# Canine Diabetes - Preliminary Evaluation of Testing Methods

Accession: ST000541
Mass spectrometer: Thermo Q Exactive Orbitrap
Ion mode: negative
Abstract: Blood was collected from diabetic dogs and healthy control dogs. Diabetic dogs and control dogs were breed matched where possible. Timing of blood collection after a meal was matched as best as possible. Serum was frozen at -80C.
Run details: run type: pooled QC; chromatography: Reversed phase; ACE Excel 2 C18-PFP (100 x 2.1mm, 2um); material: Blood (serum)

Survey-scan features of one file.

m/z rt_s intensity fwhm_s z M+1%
148.9440 380 5.9e4 277 - -
92.0066 381 1.7e5 2 - -
88.9655 381 1.2e5 6 - -
92.0250 381 1.9e5 1 - -
92.0067 382 1.7e5 2 - -
308.9154 382 3.5e4 38 - -
231.0258 382 5.6e4 45 - -
92.0250 383 2.2e5 2 - -
75.0082 383 1.7e5 63 - -
171.0412 383 1.2e5 63 - -
115.0149 383 7.4e4 116 - -
215.0311 383 4.8e4 52 - -
92.0066 385 1.8e5 10 - -
89.0754 385 4.1e4 3 - -
217.9618 387 3.7e4 84 - -
92.0250 389 2.2e5 5 - -
242.0419 390 5.9e4 59 - -
109.0042 390 3.8e4 58 - -
199.9812 391 6.7e4 82 - -
92.0250 392 2.0e5 1 - -
92.9277 392 4.0e4 33 - -
92.0066 394 1.8e5 6 - -
183.0410 395 4.0e4 58 - -
86.0244 395 7.3e4 79 - -
88.8994 396 3.9e4 3 - -
98.0245 396 2.1e5 112 - -
105.0191 396 3.4e4 50 - -
144.0302 397 9.9e4 68 - -
155.9915 398 6.7e4 109 - -
92.0250 398 2.2e5 12 1 7
89.0750 398 5.6e4 2 - -
159.0411 398 4.9e4 67 - -
88.8993 401 4.5e4 5 - -
264.0909 402 1.2e5 2 - -
182.0570 403 5.5e4 60 - -
92.0067 403 1.8e5 5 - -
127.0150 403 1.2e5 305 - -
108.0202 403 1.2e5 89 - -
153.0306 403 9.8e4 72 - -
97.0404 403 8.2e4 99 - -
210.0520 403 4.3e4 40 - -
126.0197 404 8.4e4 70 - -
112.0151 404 3.7e4 69 - -
196.0363 404 3.4e4 23 - -
92.0066 404 1.7e5 1 - -
168.0415 404 6.6e4 60 - -
226.0469 405 4.0e4 56 - -
92.0250 406 2.1e5 3 - -
135.0201 407 4.7e4 88 - -
155.0462 408 7.8e4 81 - -
185.0567 408 3.3e4 30 - -
92.0067 408 1.8e5 4 - -
92.0250 408 2.1e5 20 - -
89.0747 409 3.8e4 3 - -
88.8995 410 4.1e4 3 - -
137.0357 410 1.5e5 88 - -
180.0415 411 8.2e4 68 - -
110.0247 413 8.0e4 98 - -
145.0255 413 4.6e4 63 - -
129.0306 413 1.2e5 79 - -
126.0309 413 6.1e4 88 - -
88.8993 413 3.3e4 3 - -
111.0199 413 1.9e5 93 - -
92.0066 413 1.8e5 4 - -
96.0088 413 1.1e5 75 - -
143.0462 413 7.5e4 77 - -
92.9744 413 5.2e4 153 - -
194.0570 413 4.5e4 73 - -
152.0465 413 1.9e5 75 1 9
123.0201 413 1.5e5 77 - -
119.0251 413 4.3e4 89 - -
240.0103 413 3.4e4 2 - -
322.9755 413 3.3e4 2 - -
113.0355 414 2.5e5 83 - -
125.0357 414 2.1e5 91 1 8
99.0197 414 1.6e5 81 - -
127.0514 414 1.0e5 81 - -
261.0049 414 9.3e4 2 - -
124.0516 414 8.2e4 102 - -
128.0354 414 6.3e4 99 - -
304.9947 414 5.7e4 2 - -
283.0129 414 5.5e4 2 - -
166.0621 414 5.3e4 76 - -
150.0309 414 5.1e4 65 - -
343.0524 414 3.5e4 2 - -
242.0263 414 3.5e4 2 - -
92.0067 414 1.9e5 6 - -
103.0147 414 1.6e5 94 - -
110.0359 414 8.2e4 102 - -
152.9862 414 4.7e4 6 - -
100.0401 414 4.5e4 38 - -
84.0280 414 4.4e4 67 - -
82.0293 414 4.4e4 56 - -
179.0574 414 3.6e4 70 - -
89.0239 414 1.4e5 72 - -
91.0296 414 3.7e4 26 - -
373.0605 414 3.3e4 2 - -
112.0404 414 3.3e4 102 - -
89.0751 414 3.7e4 3 - -
156.0415 417 4.2e4 72 - -
198.0519 418 4.3e4 67 - -
89.0113 419 3.5e4 2 - -
107.0250 420 1.6e5 90 1 8
145.0507 423 2.3e5 19 1 7
88.9657 427 4.4e4 2 - -
199.0069 427 3.9e4 29 - -
185.0456 427 3.7e4 2 - -
96.9599 427 7.7e4 84 - -
95.0247 428 8.4e4 89 - -
122.0361 429 1.7e5 85 - -
92.0250 429 1.8e5 9 - -
124.0278 429 4.1e4 82 - -
170.0571 429 3.9e4 61 - -
226.9275 430 4.4e4 89 - -
116.0353 433 1.2e5 112 - -
139.0513 433 4.0e4 78 - -
121.0408 434 5.4e4 75 - -
88.9653 435 3.3e4 3 - -
164.0466 435 6.9e4 83 - -
390.1782 435 3.9e4 2 - -
89.0101 436 3.9e4 7 - -
407.0264 436 1.5e5 2 1 12
379.0015 436 1.3e5 2 1 12
353.0078 436 1.1e5 2 1 20
385.0190 436 9.6e4 2 1 14
170.8333 436 6.6e4 2 - -
446.9892 436 5.7e4 2 - -
168.8363 436 3.7e4 2 - -
393.0265 436 3.3e4 1 - -
92.0250 437 1.4e5 2 - -
88.9661 437 3.4e4 6 - -
102.9489 438 4.4e4 78 - -
123.9021 438 1.5e5 17 - -
125.8999 438 9.8e4 16 - -
91.0296 438 3.4e4 42 - -
114.9362 439 6.5e4 8 - -
138.8602 439 3.7e4 14 - -
92.0250 440 1.6e5 3 - -
116.9344 440 3.3e4 8 - -
180.9234 440 4.4e4 11 - -
140.0466 441 9.2e4 83 - -
166.8332 441 4.0e4 2 - -
126.8810 441 3.9e4 3 - -
407.0263 441 2.6e5 2 1 13
353.0078 441 2.1e5 2 1 14
173.0091 441 1.9e5 2 - -
385.0185 441 1.7e5 2 1 14
613.0878 441 1.4e5 1 1 18
446.9896 441 1.1e5 2 1 14
191.0198 441 9.7e4 2 - -
158.8467 441 8.9e4 2 - -
339.0387 441 8.4e4 2 - -
348.9680 441 6.2e4 2 - -
168.8362 441 5.7e4 2 - -
427.0008 441 5.2e4 2 - -
87.0049 441 5.1e4 2 - -
339.0140 441 4.5e4 2 - -
425.0074 441 3.9e4 2 - -
368.9732 441 3.8e4 2 - -
303.0345 441 3.4e4 1 - -
311.0444 441 3.4e4 2 - -
170.8333 441 8.0e4 2 - -
172.8304 441 5.5e4 2 - -
172.8678 441 5.2e4 3 - -
374.9904 441 4.5e4 2 - -
170.8709 441 7.6e4 5 - -
93.0075 442 8.8e4 200 - -
107.0361 443 5.5e4 95 - -
92.0250 443 1.6e5 27 - -
109.0407 443 2.0e5 99 1 8
120.0567 443 5.1e4 101 - -
217.0129 444 3.5e4 2 - -
136.0516 445 1.4e5 91 - -
89.0240 445 1.2e5 4 - -
134.0361 445 7.3e4 96 - -
148.0516 445 6.0e4 78 - -
180.8996 447 8.7e4 79 - -
310.9312 449 1.0e5 64 - -
316.9473 451 3.9e4 56 - -
258.9151 452 5.7e4 57 - -
378.9183 453 3.6e4 15 - -
304.9140 453 1.4e5 68 - -
372.9013 454 4.4e4 15 - -
320.8861 454 4.9e4 58 - -
154.8986 455 4.4e4 43 - -
232.9146 455 9.1e4 43 - -
166.9243 456 1.8e5 73 - -
136.9098 456 4.5e4 62 - -
156.8954 456 3.6e4 45 - -
170.9444 456 7.5e4 16 - -
248.9603 457 1.5e5 50 - -
197.9632 457 8.2e4 5 - -
97.0040 458 2.2e5 3 - -
326.0305 458 9.1e4 3 1 26
380.0487 458 6.0e4 2 1 35
144.9919 458 3.9e4 10 - -
133.0144 458 1.3e5 2 - -
352.0316 458 1.2e5 3 - -
132.9950 458 1.1e5 2 - -
295.0491 458 5.9e4 2 - -
